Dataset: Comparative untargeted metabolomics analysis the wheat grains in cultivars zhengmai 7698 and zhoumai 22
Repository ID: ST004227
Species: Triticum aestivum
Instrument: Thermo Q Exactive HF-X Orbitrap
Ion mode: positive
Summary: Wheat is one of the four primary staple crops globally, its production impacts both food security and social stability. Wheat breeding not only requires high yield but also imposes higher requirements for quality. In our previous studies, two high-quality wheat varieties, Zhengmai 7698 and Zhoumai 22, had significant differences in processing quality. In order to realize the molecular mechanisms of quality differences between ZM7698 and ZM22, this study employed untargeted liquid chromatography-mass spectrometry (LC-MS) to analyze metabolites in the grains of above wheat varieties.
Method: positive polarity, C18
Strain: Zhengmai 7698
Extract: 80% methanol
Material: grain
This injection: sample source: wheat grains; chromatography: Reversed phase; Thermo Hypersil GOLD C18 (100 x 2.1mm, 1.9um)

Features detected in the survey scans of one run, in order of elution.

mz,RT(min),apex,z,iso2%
525.3031,6.98,7.6e6,1,-
299.1618,7.01,7.4e6,1,-
174.1279,7.01,3.9e6,-,-
430.4047,7.02,5.2e6,1,-
243.1357,7.03,1.8e7,1,-
442.3680,7.03,1.2e7,1,-
338.2666,7.04,1.1e7,1,-
297.1857,7.04,7.2e6,-,-
227.1157,7.04,6.4e6,-,-
383.2774,7.04,3.7e6,-,-
451.2093,7.04,3.5e6,1,-
567.2931,7.05,1.6e7,1,8
351.2140,7.05,7.2e6,1,-
243.1105,7.05,5.6e6,-,-
253.1411,7.06,9.4e6,1,-
361.2350,7.06,5.6e6,1,-
223.0638,7.06,5.3e6,-,-
430.3677,7.06,4.5e6,1,-
367.2821,7.10,8.0e6,1,-
363.2507,7.11,9.7e6,1,-
374.2336,7.11,9.0e6,1,-
493.2804,7.11,8.3e6,1,-
537.2451,7.11,5.3e6,1,-
531.2372,7.11,4.2e6,1,-
352.2524,7.11,3.6e6,-,-
241.1776,7.11,3.6e6,-,-
290.2091,7.13,1.6e7,-,-
311.2014,7.14,6.2e6,-,-
203.0527,7.14,6.1e6,-,-
317.1724,7.14,3.4e6,-,-
331.1881,7.15,9.8e6,1,-
365.2664,7.15,9.5e6,1,-
389.2299,7.15,4.8e6,1,-
301.1775,7.18,2.5e7,1,-
323.1594,7.18,5.6e6,-,-
357.2015,7.18,5.4e6,1,-
346.3316,7.18,5.1e6,1,-
302.3054,7.19,1.3e7,1,-
391.2454,7.20,2.1e7,1,-
359.2172,7.20,1.1e7,1,-
279.2320,7.20,8.6e6,1,-
265.1775,7.20,6.6e6,1,-
385.2257,7.20,3.7e6,-,-
299.1618,7.21,1.4e7,1,-
277.1797,7.21,6.9e6,1,-
555.3134,7.21,4.9e6,1,-
393.2615,7.23,5.0e6,1,-
294.2408,7.23,2.6e7,1,-
272.2584,7.23,1.8e7,1,-
367.2455,7.24,5.9e6,1,-
257.1512,7.25,1.6e7,1,-
345.2748,7.25,5.9e6,-,-
574.3117,7.25,4.3e6,1,-
181.0384,7.26,1.6e7,-,-
351.0905,7.26,7.2e6,1,-
415.3570,7.26,3.4e6,-,-
444.3835,7.27,9.4e6,1,-
558.3166,7.27,5.3e6,-,-
437.3390,7.28,9.7e6,1,-
220.1673,7.29,9.8e6,1,-
288.1934,7.29,7.3e6,1,-
198.1854,7.29,7.0e6,-,-
362.2664,7.29,5.7e6,1,-
338.3027,7.29,5.1e6,-,-
350.2665,7.29,4.4e6,1,-
271.1668,7.30,2.3e7,1,-
313.1775,7.30,3.5e6,-,-
167.0228,7.31,9.8e6,-,-
298.2741,7.32,1.0e7,1,-
258.2793,7.32,3.5e6,-,-
289.1752,7.33,8.9e6,1,-
261.2214,7.33,4.8e6,-,-
350.2094,7.33,3.8e6,-,-
295.1880,7.33,3.6e6,-,-
208.1673,7.34,2.1e7,1,-
278.2479,7.34,1.7e7,1,-
246.1466,7.34,1.4e7,1,-
332.2196,7.34,7.8e6,1,-
395.2769,7.34,5.6e6,1,-
265.1775,7.34,5.0e6,-,-
245.1749,7.34,4.8e6,-,-
389.2661,7.35,1.1e7,-,-
343.2955,7.36,7.9e6,1,-
365.2774,7.37,2.0e7,1,-
240.2323,7.37,8.9e6,1,-
637.4801,7.38,9.5e6,-,-
332.3159,7.41,5.7e6,1,-
339.2508,7.41,5.2e6,1,-
274.1778,7.41,5.1e6,-,-
272.2948,7.42,1.3e7,1,-
134.9965,7.42,1.2e7,-,-
479.2975,7.42,5.8e6,1,-
638.4836,7.42,4.1e6,-,-
351.2511,7.43,4.2e6,-,-
279.1591,7.46,2.4e7,-,-
317.1150,7.46,7.5e6,1,-
511.3035,7.46,3.9e6,1,-
395.1377,7.46,3.8e6,-,-
306.2791,7.47,1.6e7,-,-
784.4868,7.47,1.1e7,-,-
289.1750,7.47,8.9e6,1,-
291.2294,7.47,4.7e6,-,-
338.3028,7.48,9.9e6,1,-
409.2561,7.48,4.9e6,1,-
150.0155,7.48,4.6e6,-,-
191.0856,7.49,1.2e7,1,-
262.1779,7.49,8.5e6,1,-
277.1200,7.49,8.3e6,1,-
429.3728,7.49,6.5e6,-,-
451.3546,7.50,1.1e7,-,-
353.2681,7.50,3.7e6,-,-
391.2454,7.51,2.7e7,1,-
315.1931,7.51,1.7e7,1,-
371.2193,7.51,4.4e6,1,-
407.1823,7.52,3.7e6,-,-
383.2040,7.53,2.3e7,1,-
248.1622,7.53,1.3e7,1,-
579.2928,7.53,8.4e6,-,-
336.2308,7.53,7.5e6,-,-
301.1613,7.53,4.7e6,-,-
382.2265,7.53,4.6e6,1,-
307.2825,7.53,3.8e6,-,-
452.3580,7.53,3.7e6,-,-
181.0496,7.54,2.7e7,1,-
339.1908,7.54,1.2e7,1,-
263.2370,7.54,7.4e6,1,-
121.0286,7.54,3.8e6,-,-
153.0049,7.54,3.6e6,-,-
277.2163,7.55,2.5e7,1,-
332.3159,7.55,2.0e7,1,-
121.0174,7.55,4.7e6,-,-
778.4702,7.55,4.0e6,1,-
298.2741,7.55,3.6e6,-,-
762.5042,7.56,1.9e7,1,-
512.3347,7.57,1.7e7,1,-
534.3166,7.57,1.6e7,1,-
292.2247,7.58,1.9e7,1,-
272.2948,7.58,9.8e6,1,-
310.2352,7.58,9.4e6,1,-
234.1466,7.58,6.5e6,-,-
368.4251,7.58,5.1e6,1,-
319.2249,7.59,1.2e7,1,-
485.3601,7.60,9.2e6,1,-
419.1828,7.61,7.9e6,1,-
453.3339,7.61,7.2e6,-,-
328.2845,7.61,3.6e6,-,-
282.2791,7.62,2.6e7,1,-
270.1829,7.62,4.4e6,-,-
293.2087,7.63,2.3e7,1,-
402.2525,7.63,3.6e6,-,-
220.1309,7.65,1.7e7,1,-
339.2506,7.66,9.5e6,-,-
363.2506,7.66,6.0e6,1,-
367.2455,7.66,5.7e6,1,-
261.2214,7.67,1.6e7,1,-
281.2952,7.67,5.5e6,1,-
318.2624,7.67,5.1e6,-,-
497.3239,7.67,4.3e6,1,-
380.2108,7.68,9.2e6,1,-
234.1829,7.69,2.4e7,1,-
212.2010,7.69,1.8e7,1,-
266.2090,7.69,6.0e6,1,-
785.4902,7.69,5.4e6,-,-
352.2248,7.69,4.6e6,1,-
318.2684,7.69,3.9e6,-,-
447.3232,7.70,1.6e7,1,-
425.3413,7.70,5.1e6,-,-
297.0825,7.70,3.8e6,-,-
275.1986,7.70,3.4e6,-,-
223.0638,7.71,4.7e6,-,-
217.1564,7.71,4.3e6,-,-
334.2143,7.72,2.3e7,-,-
279.2511,7.73,9.2e6,-,-
398.7618,7.73,4.8e6,-,-
298.2740,7.73,4.1e6,1,-
345.2403,7.75,4.5e6,-,-
336.2305,7.76,5.4e6,-,-
382.2268,7.76,3.5e6,-,-
318.2575,7.76,3.4e6,-,-
284.1534,7.77,6.1e6,-,-
316.1796,7.78,1.2e7,1,-
281.1907,7.78,4.7e6,-,-
349.2346,7.78,3.9e6,-,-
339.1907,7.79,1.4e7,1,-
197.0786,7.79,6.1e6,-,-
206.1153,7.80,1.8e7,1,-
365.2000,7.80,4.0e6,-,-
369.2611,7.81,1.7e7,1,-
352.3185,7.81,5.3e6,1,-
183.0629,7.82,9.4e6,-,-
351.2506,7.82,7.9e6,1,-
315.1930,7.83,2.3e7,1,-
554.5142,7.83,5.3e6,-,-
377.7605,7.83,3.9e6,-,-
365.2678,7.83,5.7e6,1,-
335.2191,7.84,1.8e7,1,-
284.3311,7.84,5.6e6,1,-
446.3155,7.84,4.3e6,-,-
387.2504,7.84,3.9e6,-,-
393.2609,7.86,2.5e7,1,-
322.2716,7.86,2.4e7,1,-
346.3315,7.86,5.6e6,1,-
367.2156,7.86,3.5e6,-,-
349.2048,7.87,7.8e6,1,-
301.2138,7.87,4.2e6,-,-
409.1937,7.88,3.6e6,-,-
254.2842,7.88,3.4e6,-,-
427.3570,7.89,1.0e7,-,-
346.2716,7.89,7.6e6,1,-
405.2610,7.90,8.0e6,1,-
277.2162,7.92,1.3e7,1,-
135.0327,7.92,8.9e6,-,-
103.0070,7.92,6.3e6,-,-
359.2555,7.92,5.7e6,1,-
136.0043,7.92,4.7e6,-,-
256.2999,7.94,6.9e6,1,-
449.3389,7.95,1.7e7,1,-
330.3001,7.95,1.6e7,1,-
403.2324,7.95,1.1e7,1,-
379.1136,7.95,7.7e6,1,-
369.1618,7.95,5.5e6,-,-
629.4021,7.95,4.0e6,1,-
441.1883,7.96,4.6e6,-,-
299.3056,7.96,4.6e6,-,-
447.1009,7.96,4.1e6,-,-
321.2874,7.96,3.5e6,-,-
659.3831,7.97,3.8e6,1,-
315.1908,7.99,7.5e6,1,-
249.1825,8.00,1.4e7,1,-
334.2351,8.02,5.6e6,1,-
699.3559,8.03,1.8e7,1,9
301.2138,8.04,5.5e6,1,-
402.3578,8.04,4.3e6,1,-
325.1984,8.05,3.9e6,-,-
613.3870,8.05,3.5e6,1,-
258.2792,8.06,1.2e7,1,-
437.3026,8.06,7.8e6,1,-
762.9844,8.07,5.7e6,1,-
322.2717,8.08,2.3e7,1,-
272.1985,8.08,6.1e6,1,-
300.2897,8.08,6.0e6,1,-
214.2166,8.08,4.8e6,-,-
335.2192,8.09,1.4e7,1,-
367.2455,8.10,4.5e6,-,-
569.3450,8.10,3.5e6,1,-
581.3656,8.10,3.5e6,1,-
361.2348,8.11,1.9e7,1,-
493.3132,8.11,1.4e7,1,-
396.4564,8.11,7.2e6,1,-
537.3383,8.11,6.5e6,1,-
405.2611,8.12,2.8e7,1,-
449.2874,8.12,2.2e7,1,-
165.0609,8.12,4.6e6,-,-
465.3913,8.13,5.5e6,-,-
771.4078,8.15,6.3e6,1,-
343.2144,8.15,4.0e6,-,-
255.2319,8.16,4.8e6,-,-
237.2214,8.16,3.7e6,-,-
537.3562,8.17,1.6e7,1,-
477.3342,8.17,3.6e6,1,-
163.0131,8.18,8.7e6,-,-
307.2609,8.18,4.6e6,-,-
325.1626,8.19,1.3e7,1,-
220.9347,8.19,1.1e7,-,-
185.1149,8.19,5.8e6,-,-
358.1642,8.19,4.3e6,2,-
280.2636,8.20,1.6e7,1,-
298.2741,8.20,1.4e7,1,-
336.2302,8.20,8.8e6,-,-
353.2683,8.20,4.6e6,-,-
583.3604,8.20,4.4e6,1,-
331.2243,8.20,3.4e6,-,-
322.2717,8.21,2.1e7,1,-
315.1930,8.21,1.6e7,1,-
267.1932,8.22,5.5e6,-,-
214.2167,8.23,1.8e7,1,-
236.1986,8.23,1.2e7,1,-
397.2928,8.24,1.0e7,1,-
424.8967,8.24,4.6e6,-,-
379.3480,8.24,4.5e6,-,-
133.0346,8.25,1.7e7,-,-
364.2820,8.25,1.6e7,1,-
356.9093,8.25,3.8e6,-,-
184.9735,8.25,3.8e6,-,-
276.2323,8.27,1.2e7,1,-
625.3194,8.29,7.2e6,1,-
452.3624,8.31,1.2e7,1,-
394.3292,8.31,5.6e6,1,-
405.1924,8.31,4.0e6,-,-
367.2607,8.31,3.7e6,-,-
256.3000,8.31,3.5e6,-,-
281.2475,8.32,2.4e7,1,-
337.2050,8.32,1.9e7,1,-
341.2065,8.32,1.4e7,1,-
279.2319,8.32,1.3e7,1,-
263.2371,8.32,1.2e7,1,-
369.2312,8.32,8.9e6,1,-
411.2094,8.32,6.6e6,1,-
299.2581,8.32,6.2e6,1,-
297.2425,8.32,5.9e6,1,-
675.5169,8.32,5.3e6,-,-
479.1972,8.32,5.3e6,1,-
309.3264,8.32,3.8e6,-,-
537.3034,8.33,2.3e7,1,-
245.2265,8.33,4.6e6,-,-
437.3027,8.34,6.2e6,1,-
308.2948,8.34,3.9e6,-,-
234.1467,8.36,3.5e6,-,-
165.0912,8.37,5.9e6,-,-
355.1525,8.38,1.3e7,1,-
789.3878,8.38,1.2e7,-,-
314.2090,8.39,6.5e6,1,-
366.2614,8.39,5.8e6,-,-
479.3133,8.39,3.9e6,1,-
540.3060,8.42,2.6e7,1,6
518.3241,8.42,1.8e7,1,-
293.2087,8.42,1.0e7,1,-
431.3884,8.42,5.6e6,-,-
790.3912,8.42,4.6e6,-,-
520.2411,8.44,6.7e6,1,-
467.3135,8.44,6.3e6,1,-
371.1014,8.44,4.9e6,1,-
873.5081,8.44,4.5e6,-,-
223.0637,8.44,3.6e6,-,-
498.2591,8.45,2.3e7,1,5
476.2771,8.45,1.8e7,1,-
627.3350,8.45,8.7e6,1,-
380.3498,8.45,7.6e6,1,-
542.2489,8.45,4.3e6,1,-
357.1469,8.46,3.8e6,-,-
443.3155,8.47,4.4e6,1,-
263.1982,8.47,3.6e6,-,-
465.2979,8.48,6.0e6,1,-
331.2244,8.48,4.8e6,-,-
373.2736,8.48,4.7e6,-,-
365.1935,8.48,4.2e6,-,-
463.2820,8.48,3.9e6,1,-
263.2370,8.49,7.3e6,1,-
395.2557,8.49,7.2e6,1,-
769.3589,8.49,6.2e6,1,-
439.3186,8.49,5.7e6,1,-
763.3416,8.49,5.0e6,1,-
277.1379,8.49,3.6e6,2,-
359.1720,8.50,2.0e7,2,-
235.2058,8.50,1.5e7,1,-
336.1846,8.50,1.0e7,1,-
295.2245,8.50,8.4e6,1,-
337.2737,8.50,7.4e6,1,-
312.3624,8.50,7.0e6,1,-
217.1952,8.50,6.5e6,1,-
353.2683,8.50,5.3e6,1,-
355.2841,8.50,5.2e6,-,-
584.5014,8.50,3.8e6,-,-
395.3672,8.51,1.0e7,1,-
502.2904,8.51,7.6e6,1,-
675.4228,8.51,7.4e6,1,10
480.3080,8.51,5.2e6,1,-
792.5294,8.51,4.5e6,-,-
760.4885,8.52,1.5e7,-,-
374.3629,8.52,8.8e6,1,-
493.4227,8.52,5.0e6,-,-
303.1843,8.53,1.1e7,1,-
465.2821,8.53,5.5e6,1,-
585.3762,8.55,6.0e6,1,-
133.0025,8.55,4.2e6,-,-
333.2400,8.56,1.5e7,1,-
761.4917,8.56,7.0e6,-,-
451.3185,8.56,4.1e6,1,-
284.3312,8.58,1.4e7,1,-
317.2087,8.58,8.6e6,1,-
597.4875,8.59,6.1e6,-,-
846.5221,8.59,4.6e6,-,-
399.1787,8.61,1.1e7,1,-
294.2421,8.61,5.5e6,-,-
848.5373,8.61,4.3e6,1,-
513.2823,8.61,3.7e6,-,-
465.3339,8.62,2.5e7,1,-
425.1093,8.62,7.3e6,1,20
424.4875,8.62,4.0e6,-,-
595.3815,8.62,3.6e6,1,-
468.3083,8.63,2.3e7,1,-
322.2736,8.63,5.0e6,-,-
412.7727,8.63,3.6e6,-,-
194.1151,8.63,3.4e6,-,-
344.2559,8.64,2.6e7,1,-
608.2935,8.64,1.7e7,1,-
278.6392,8.64,1.7e7,2,-
791.5275,8.64,9.5e6,-,-
352.2456,8.64,7.4e6,1,-
551.3547,8.64,3.6e6,1,-
316.2247,8.65,2.0e7,1,-
602.2769,8.65,6.8e6,1,-
104.1073,8.65,5.6e6,-,-
822.5408,8.65,5.1e6,1,24
553.2981,8.65,4.6e6,1,-
507.3286,8.65,4.3e6,1,-
676.2810,8.65,3.9e6,-,-
624.2586,8.65,3.8e6,-,-
419.2765,8.65,3.7e6,-,-
481.2324,8.66,1.4e7,1,-
